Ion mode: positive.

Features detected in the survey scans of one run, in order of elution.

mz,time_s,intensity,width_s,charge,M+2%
559.503,940,2.2e1,9,-,-
429.411,940,1.9e1,4,-,-
528.550,940,1.8e1,10,-,-
408.345,940,1.6e1,5,-,-
335.287,940,1.6e1,3,-,-
110.522,940,1.2e1,6,-,-
682.628,940,1.1e1,8,-,-
579.577,941,3.1e1,6,-,-
537.521,941,2.5e1,8,-,-
547.502,941,1.7e1,4,-,-
521.481,941,1.2e1,5,-,-
548.520,941,4.8e1,20,-,-
512.525,941,3.6e1,5,-,-
778.553,941,3.0e1,12,-,-
690.688,941,2.4e1,4,-,-
535.514,941,2.2e1,4,-,-
506.485,941,1.8e1,4,-,-
500.521,941,1.6e1,3,-,-
501.392,941,1.1e1,6,-,-
562.543,942,4.8e1,21,-,-
662.652,942,3.5e1,11,1,-
113.966,942,3.2e1,10,-,-
646.627,942,3.1e1,3,-,-
527.537,942,1.4e1,5,-,-
167.992,942,1.3e1,4,-,-
577.564,942,3.0e1,6,-,-
677.679,942,1.8e1,5,-,-
470.481,942,1.3e1,4,-,-
741.534,942,1.0e1,5,-,-
105.958,942,9.1e0,5,-,-
636.654,943,4.6e1,3,-,-
605.587,943,3.4e1,4,-,-
784.583,943,3.0e1,9,-,-
581.592,943,2.6e1,4,-,-
599.421,943,1.4e1,3,-,-
494.823,943,1.4e1,4,-,-
522.503,943,3.9e1,16,-,-
658.630,943,3.1e1,4,-,-
674.437,943,2.4e1,4,-,-
647.636,943,2.0e1,7,-,-
504.458,943,1.6e1,9,-,-
183.967,943,1.4e1,6,-,-
533.505,943,1.4e1,3,-,-
468.451,943,1.3e1,4,-,-
109.520,943,9.1e0,8,-,-
804.551,944,3.9e1,5,-,-
624.652,944,3.7e1,4,-,-
551.540,944,3.7e1,7,-,-
939.605,944,3.5e1,9,-,-
664.676,944,2.7e1,6,-,-
563.547,944,2.5e1,6,-,-
579.568,944,2.5e1,3,-,-
112.086,944,1.4e1,3,-,-
911.535,944,1.3e1,3,-,-
136.026,944,1.2e1,6,-,-
158.966,944,2.3e1,10,-,-
927.255,944,2.2e1,7,-,-
625.644,944,2.0e1,4,-,-
138.981,944,1.9e1,3,-,-
631.607,944,1.7e1,5,-,-
716.715,944,1.5e1,4,-,-
526.542,945,4.5e1,4,-,-
636.642,945,4.1e1,6,-,-
616.592,945,3.5e1,4,-,-
546.501,945,3.0e1,8,-,-
284.916,945,2.7e1,7,-,-
672.640,945,2.6e1,6,-,-
688.684,945,2.4e1,6,-,-
163.996,945,1.6e1,7,-,-
512.423,945,1.1e1,4,-,-
623.621,945,2.5e1,4,-,-
486.262,945,2.3e1,12,-,-
603.576,945,2.2e1,6,-,-
569.599,945,2.0e1,4,-,-
805.572,945,1.9e1,4,-,-
583.598,945,1.9e1,6,-,-
141.000,946,4.8e1,13,-,-
596.610,946,4.1e1,5,-,-
586.543,946,2.8e1,6,1,-
549.519,946,2.6e1,9,-,-
570.599,946,1.8e1,5,-,-
509.487,946,1.7e1,7,-,-
545.482,946,1.4e1,4,-,-
128.952,946,1.2e1,3,-,-
714.491,946,4.4e1,3,-,-
510.511,946,4.3e1,10,-,-
593.588,946,3.1e1,7,-,-
165.994,946,2.2e1,4,-,-
656.618,946,2.2e1,7,-,-
103.962,946,2.1e1,4,-,-
399.308,946,2.0e1,7,-,-
561.517,947,2.5e1,12,-,-
656.608,947,2.2e1,6,-,-
609.618,947,2.2e1,4,-,-
647.621,947,2.1e1,5,-,-
527.551,947,1.9e1,8,-,-
953.564,947,1.8e1,6,-,-
544.479,947,1.8e1,5,-,-
653.698,947,1.6e1,7,-,-
567.570,947,3.2e1,10,-,-
243.890,948,4.5e1,8,-,-
730.515,948,3.8e1,7,-,-
339.350,948,3.4e1,3,-,-
581.575,948,2.8e1,5,-,-
537.528,948,2.8e1,3,-,-
352.201,948,2.6e1,7,-,-
523.498,948,2.1e1,4,-,-
541.550,948,1.8e1,7,-,-
422.312,948,1.4e1,7,-,-
551.549,948,3.1e1,7,-,-
644.622,948,3.0e1,6,-,-
555.568,948,2.8e1,4,-,-
649.660,948,2.6e1,3,-,-
680.706,948,1.9e1,6,-,-
637.384,948,1.9e1,4,-,-
571.485,948,1.7e1,3,-,-
682.623,948,1.5e1,5,-,-
145.960,949,3.1e1,5,-,-
621.617,949,2.6e1,5,-,-
686.670,949,2.4e1,2,-,-
547.501,949,2.4e1,4,-,-
589.547,949,2.4e1,5,-,-
691.482,949,2.1e1,6,-,-
715.483,949,1.9e1,4,-,-
675.445,949,1.2e1,5,-,-
608.449,949,1.1e1,5,-,-
223.993,949,4.3e1,21,-,-
522.508,949,4.1e1,19,-,-
484.401,949,2.7e1,3,-,-
546.512,949,2.5e1,8,-,-
927.236,949,2.2e1,4,-,-
245.891,949,2.1e1,3,-,-
534.508,950,3.7e1,14,-,-
508.486,950,3.1e1,8,-,-
650.448,950,2.9e1,3,-,-
520.489,950,2.7e1,3,-,-
523.506,950,2.4e1,6,-,-
690.696,950,2.1e1,4,-,-
492.461,950,1.6e1,9,-,-
171.153,950,9.1e0,4,-,-
646.635,950,3.8e1,11,-,-
577.555,950,3.3e1,6,-,-
595.600,950,3.2e1,9,-,-
630.598,950,3.0e1,2,-,-
804.564,950,3.0e1,6,-,-
553.566,950,2.8e1,5,-,-
521.487,950,2.2e1,3,-,-
518.472,950,2.1e1,4,-,-
643.608,950,1.4e1,6,-,-
507.275,950,1.1e1,4,-,-
705.732,950,1.0e1,3,-,-
478.330,950,9.1e0,7,-,-
522.499,951,3.9e1,6,-,-
539.538,951,2.7e1,5,-,-
619.608,951,2.7e1,8,-,-
635.624,951,2.4e1,7,-,-
928.233,951,1.6e1,4,-,-
720.742,951,1.3e1,5,-,-
478.439,951,1.3e1,4,-,-
714.481,951,3.7e1,6,-,-
603.568,951,2.6e1,7,-,-
583.607,951,2.3e1,5,-,-
763.514,951,1.9e1,6,-,-
527.541,951,1.8e1,9,-,-
487.377,951,1.5e1,7,-,-
706.728,951,1.3e1,6,-,-
466.450,951,1.2e1,6,-,-
784.602,952,2.5e1,3,-,-
401.287,952,1.8e1,6,-,-
679.704,952,1.8e1,5,-,-
805.534,952,1.6e1,4,-,-
138.981,952,1.5e1,4,-,-
780.572,952,1.3e1,5,-,-
596.616,952,4.6e1,19,-,-
182.196,952,2.9e1,14,-,-
638.669,952,2.8e1,3,-,-
927.261,952,2.1e1,6,-,-
682.643,952,1.7e1,5,-,-
547.512,952,1.6e1,4,-,-
383.374,953,4.7e1,5,-,-
664.670,953,4.1e1,9,-,-
646.625,953,3.4e1,4,-,-
642.597,953,3.1e1,4,-,-
532.489,953,2.5e1,17,-,-
165.996,953,2.0e1,10,-,-
371.283,953,1.6e1,5,-,-
595.604,953,4.0e1,10,-,-
496.491,953,3.4e1,5,-,-
624.657,953,3.2e1,3,-,-
678.685,953,3.2e1,5,-,-
600.549,953,3.1e1,14,-,-
498.509,953,3.1e1,20,-,-
676.677,953,2.7e1,3,-,-
494.474,953,2.3e1,7,-,-
158.970,953,2.1e1,6,-,-
661.641,953,2.0e1,3,-,-
544.492,953,1.7e1,4,-,-
730.727,953,1.3e1,6,-,-
636.641,954,4.4e1,5,-,-
510.512,954,3.8e1,20,-,-
567.583,954,2.9e1,5,-,-
399.317,954,2.4e1,7,-,-
484.404,954,1.7e1,4,-,-
556.466,954,1.7e1,6,-,-
691.691,954,1.2e1,4,-,-
602.573,954,4.6e1,17,-,-
241.890,954,2.7e1,9,-,-
702.695,954,2.4e1,6,-,-
626.572,954,2.0e1,5,-,-
675.663,954,2.0e1,9,-,-
611.636,954,1.8e1,14,-,-
715.195,954,1.7e1,5,-,-
140.965,954,1.6e1,11,-,-
701.652,954,1.5e1,3,-,-
102.133,954,1.2e1,4,-,-
141.989,955,3.7e1,8,-,-
593.587,955,3.6e1,17,-,-
560.523,955,3.6e1,15,-,-
565.557,955,3.5e1,13,-,-
650.436,955,3.2e1,3,-,-
656.619,955,2.9e1,6,-,-
635.637,955,2.5e1,3,-,-
468.461,955,2.4e1,5,-,-
523.497,955,2.2e1,6,-,-
663.674,955,2.1e1,5,-,-
245.887,955,1.9e1,4,-,-
533.480,955,1.7e1,10,-,-
778.535,955,4.0e1,5,-,-
688.679,955,3.0e1,6,-,-
649.654,955,2.7e1,6,-,-
654.606,955,2.2e1,6,-,-
927.261,955,2.1e1,6,-,-
506.483,955,1.8e1,5,-,-
625.664,955,1.7e1,4,-,-
670.630,956,3.2e1,10,-,-
520.492,956,3.1e1,6,-,-
938.601,956,2.7e1,7,-,-
674.448,956,2.6e1,10,-,-
407.328,956,2.5e1,3,-,-
138.986,956,2.0e1,4,-,-
661.655,956,1.9e1,3,-,-
526.427,956,1.7e1,4,-,-
814.529,956,3.6e1,7,-,-
652.678,956,2.9e1,5,-,-
779.556,956,2.3e1,4,-,-
145.955,956,2.0e1,5,-,-
484.491,956,1.9e1,10,-,-
507.460,956,1.2e1,3,-,-
171.150,956,1.0e1,7,-,-
574.535,957,3.7e1,11,-,-
692.706,957,3.6e1,5,-,-
597.625,957,2.1e1,4,-,-
523.365,957,1.4e1,5,-,-
696.656,957,1.4e1,5,-,-
124.091,957,1.2e1,10,-,-
515.411,957,1.2e1,4,-,-
624.648,957,4.5e1,6,-,-
672.650,957,3.2e1,27,-,-
384.361,957,3.1e1,8,-,-
537.522,957,3.1e1,7,-,-
666.691,957,2.8e1,4,-,-
113.967,957,2.5e1,9,-,-
509.489,957,2.1e1,6,-,-
691.686,957,1.8e1,3,-,-
805.578,957,1.7e1,3,-,-
703.541,957,1.0e1,3,-,-
140.999,958,4.1e1,13,-,-
690.472,958,4.0e1,12,-,-
619.603,958,3.3e1,6,-,-
581.587,958,3.0e1,6,-,-
586.537,958,2.8e1,10,-,-
551.553,958,2.6e1,7,-,-
494.476,958,2.1e1,4,-,-
136.026,958,1.9e1,8,-,-
115.968,958,1.7e1,5,-,-
808.542,958,1.3e1,4,-,-
650.663,958,4.4e1,13,-,-
567.578,958,4.3e1,5,-,-
526.540,958,4.3e1,19,-,-
285.308,958,3.6e1,6,-,-
339.351,958,2.1e1,8,-,-
470.468,958,1.7e1,6,-,-
570.473,958,1.7e1,4,-,-
484.399,958,1.5e1,4,-,-
658.628,959,4.1e1,14,-,-
662.664,959,3.9e1,9,-,-
512.518,959,3.5e1,10,-,-
698.662,959,2.1e1,5,-,-
668.632,959,1.7e1,4,-,-
158.966,959,1.7e1,11,-,-
600.432,959,4.0e1,4,-,-
496.499,959,2.9e1,4,-,-
599.417,959,2.9e1,4,-,-
572.511,959,2.7e1,6,-,-
680.699,959,2.4e1,5,-,-
385.306,959,2.4e1,4,-,-
625.672,959,2.2e1,3,-,-
651.434,959,2.0e1,6,-,-
101.510,959,1.1e1,3,-,-
714.497,960,3.6e1,4,-,-
653.674,960,2.3e1,4,-,-
371.282,960,1.2e1,3,-,-
588.559,960,4.7e1,13,-,-
630.601,960,4.4e1,8,-,-
644.627,960,3.7e1,7,-,-
245.889,960,1.8e1,4,-,-
562.541,961,4.8e1,7,-,-
536.514,961,4.3e1,5,-,-
548.527,961,4.3e1,15,-,-
730.502,961,4.1e1,4,-,-
605.582,961,3.5e1,9,-,-
676.667,961,3.1e1,6,-,-
563.543,961,2.9e1,6,-,-
937.590,961,2.4e1,4,-,-
525.512,961,2.2e1,5,-,-
702.689,961,2.1e1,7,-,-
716.715,961,1.6e1,4,-,-
759.595,961,1.4e1,5,-,-
808.557,961,1.1e1,3,-,-
512.417,961,1.0e1,6,-,-
650.654,961,4.0e1,3,-,-
572.521,961,2.9e1,14,-,-
525.526,961,2.5e1,10,-,-
523.502,961,2.4e1,6,-,-
703.720,961,1.4e1,7,-,-
536.520,962,4.2e1,8,-,-
602.567,962,4.2e1,6,1,-
678.689,962,4.0e1,5,-,-
660.648,962,3.9e1,28,-,-
610.634,962,3.8e1,5,-,-
579.571,962,3.7e1,9,-,-
674.663,962,3.5e1,4,-,-
530.461,962,2.4e1,2,-,-
615.573,962,2.3e1,9,-,-
511.496,962,2.2e1,4,-,-
791.543,962,2.2e1,4,-,-
293.292,962,1.9e1,4,-,-
712.678,962,1.6e1,5,-,-
380.334,962,1.4e1,4,-,-
355.282,962,1.3e1,4,-,-
273.167,962,1.2e1,5,-,-
778.541,962,3.9e1,9,-,-
714.485,963,3.6e1,4,-,-
642.593,963,3.5e1,8,-,-
542.560,963,2.3e1,15,-,-
142.992,963,1.8e1,7,-,-
640.587,963,1.6e1,6,-,-
170.101,963,1.4e1,12,-,-
662.666,963,4.3e1,6,-,-
664.673,963,4.1e1,7,-,-
628.590,963,3.3e1,17,-,-
581.584,963,3.3e1,4,-,-
569.591,963,3.1e1,5,-,-
496.495,963,3.0e1,8,-,-
605.592,963,2.9e1,10,-,-
633.614,963,2.8e1,12,-,-
600.562,963,2.5e1,5,-,-
617.593,963,2.4e1,7,-,-
470.477,963,2.0e1,2,-,-
547.506,963,1.9e1,4,-,-
643.621,963,1.8e1,4,-,-
528.423,963,1.5e1,4,-,-
140.997,964,3.1e1,5,-,-
589.555,964,2.7e1,3,-,-
445.317,964,2.5e1,6,-,-
401.299,964,2.4e1,6,-,-
598.642,964,2.2e1,5,-,-
535.514,964,2.1e1,5,-,-
453.786,964,1.6e1,7,-,-
508.491,965,3.2e1,16,-,-
546.511,965,2.8e1,7,-,-
555.577,965,2.6e1,16,-,-
625.651,965,2.5e1,7,-,-
103.960,965,2.4e1,17,-,-
715.509,965,2.3e1,2,-,-
626.661,965,2.1e1,5,-,-
715.207,965,1.9e1,8,-,-
598.526,965,1.8e1,3,-,-
468.456,965,1.4e1,6,-,-
572.433,965,1.3e1,3,-,-
406.342,965,4.6e1,5,-,-
638.650,965,4.2e1,16,-,-
758.575,965,3.9e1,7,-,-
811.503,965,3.7e1,6,-,-
546.503,965,3.4e1,10,-,-
243.889,965,3.1e1,5,-,-
551.550,965,2.7e1,3,-,-
112.089,965,2.2e1,12,-,-
689.690,965,1.5e1,4,-,-
813.522,965,1.5e1,3,-,-
493.445,965,1.2e1,5,-,-
124.088,965,1.2e1,4,-,-
691.484,966,2.8e1,5,-,-
145.959,966,2.7e1,22,-,-
647.645,966,2.1e1,5,-,-
661.645,966,1.9e1,5,-,-
686.677,966,1.8e1,4,-,-
495.473,966,1.3e1,4,-,-
533.371,966,1.0e1,5,-,-
602.575,966,4.5e1,11,-,-
